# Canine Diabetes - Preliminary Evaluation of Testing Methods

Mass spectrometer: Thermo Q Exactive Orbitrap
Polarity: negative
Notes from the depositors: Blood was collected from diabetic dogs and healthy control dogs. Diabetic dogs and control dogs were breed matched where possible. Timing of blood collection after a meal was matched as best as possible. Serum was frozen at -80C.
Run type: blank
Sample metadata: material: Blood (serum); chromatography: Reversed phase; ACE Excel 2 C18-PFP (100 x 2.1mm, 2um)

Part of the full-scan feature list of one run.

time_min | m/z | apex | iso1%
16.93 | 805.5777 | 2.3e5 | -
16.93 | 116.9635 | 1.3e5 | -
16.93 | 820.5592 | 7.5e4 | -
16.93 | 833.6031 | 5.4e4 | -
16.93 | 83.9301 | 3.1e4 | -
16.94 | 260.9160 | 1.6e5 | -
16.94 | 127.0148 | 5.3e4 | -
16.94 | 509.1244 | 3.8e4 | 25
16.94 | 208.0136 | 3.3e4 | -
16.94 | 197.9630 | 3.1e4 | -
16.94 | 212.9790 | 6.4e4 | -
16.94 | 116.7978 | 4.6e4 | -
16.95 | 121.9997 | 1.2e5 | -
16.95 | 82.9714 | 6.5e4 | -
16.95 | 223.0280 | 3.3e4 | -
16.95 | 92.0066 | 1.9e5 | -
16.95 | 144.0566 | 3.2e4 | -
16.96 | 102.9327 | 2.1e5 | -
16.96 | 871.5508 | 8.4e4 | -
16.96 | 100.0037 | 4.5e4 | -
16.96 | 165.8944 | 3.8e4 | -
16.96 | 140.8873 | 4.3e4 | -
16.97 | 340.8592 | 4.4e4 | -
16.97 | 262.9112 | 8.1e4 | -
16.97 | 872.5622 | 4.7e4 | -
16.97 | 812.5815 | 5.3e4 | -
16.97 | 899.5830 | 3.7e4 | 27
16.97 | 94.9804 | 3.1e4 | -
16.98 | 213.0151 | 1.2e5 | -
16.98 | 176.8432 | 9.7e4 | -
16.99 | 792.5314 | 1.2e5 | -
16.99 | 178.8423 | 1.0e5 | -
16.99 | 128.8815 | 5.2e4 | -
16.99 | 141.0669 | 4.1e4 | -
16.99 | 99.9254 | 2.8e5 | -
16.99 | 174.8870 | 2.4e5 | -
16.99 | 162.9824 | 1.8e5 | -
16.99 | 87.0083 | 9.6e4 | -
16.99 | 194.9057 | 2.0e5 | -
16.99 | 168.9893 | 6.7e4 | -
16.99 | 116.7953 | 6.7e4 | -
17.00 | 196.0250 | 9.2e4 | -
17.00 | 182.9885 | 6.7e4 | -
17.00 | 818.5431 | 4.7e4 | -
17.00 | 201.9062 | 4.1e4 | -
17.00 | 877.5050 | 4.1e4 | -
17.00 | 885.5498 | 3.7e4 | -
17.00 | 98.9389 | 2.0e5 | -
17.00 | 328.9036 | 7.4e4 | -
17.00 | 180.8399 | 6.3e4 | -
17.02 | 88.0059 | 1.1e5 | -
17.02 | 212.0691 | 7.0e4 | -
17.02 | 239.0686 | 3.7e4 | -
17.02 | 138.0308 | 3.1e5 | -
17.02 | 185.0584 | 2.9e5 | -
17.02 | 148.0393 | 2.8e5 | -
17.02 | 98.0357 | 2.8e5 | -
17.02 | 176.0578 | 2.7e5 | -
17.02 | 186.0421 | 2.6e5 | -
17.02 | 135.0676 | 2.5e5 | -
17.02 | 94.0407 | 2.4e5 | -
17.02 | 198.0784 | 2.3e5 | -
17.02 | 137.0468 | 2.3e5 | -
17.02 | 123.0438 | 2.3e5 | -
17.02 | 175.0623 | 2.2e5 | -
17.02 | 121.0157 | 2.2e5 | -
17.02 | 200.0578 | 2.1e5 | -
17.02 | 148.0628 | 1.9e5 | -
17.02 | 136.0151 | 1.9e5 | -
17.02 | 162.0554 | 1.8e5 | -
17.02 | 150.0550 | 1.8e5 | -
17.02 | 173.0586 | 1.8e5 | -
17.02 | 162.0427 | 1.7e5 | -
17.02 | 126.0309 | 1.6e5 | -
17.02 | 175.0508 | 1.6e5 | -
17.02 | 151.0260 | 1.4e5 | -
17.02 | 160.0270 | 1.4e5 | -
17.02 | 177.0416 | 1.4e5 | -
17.02 | 190.0733 | 1.3e5 | -
17.02 | 179.0573 | 1.3e5 | -
17.02 | 213.0529 | 1.2e5 | -
17.02 | 196.0507 | 1.2e5 | -
17.02 | 215.0684 | 1.2e5 | -
17.02 | 113.0356 | 1.2e5 | -
17.02 | 187.0739 | 1.1e5 | -
17.02 | 148.0275 | 1.1e5 | -
17.02 | 81.0453 | 1.0e5 | -
17.02 | 227.0686 | 9.6e4 | -
17.02 | 238.0844 | 9.5e4 | -
17.02 | 152.0464 | 9.3e4 | -
17.02 | 164.0579 | 8.9e4 | -
17.02 | 210.0535 | 8.6e4 | -
17.02 | 201.0530 | 8.4e4 | -
17.02 | 236.0690 | 8.2e4 | -
17.02 | 186.0665 | 8.0e4 | -
17.02 | 175.0261 | 7.7e4 | -
17.02 | 201.0893 | 7.7e4 | -
17.02 | 137.0230 | 7.3e4 | -
17.02 | 200.0817 | 7.0e4 | -
17.02 | 100.9991 | 6.9e4 | -
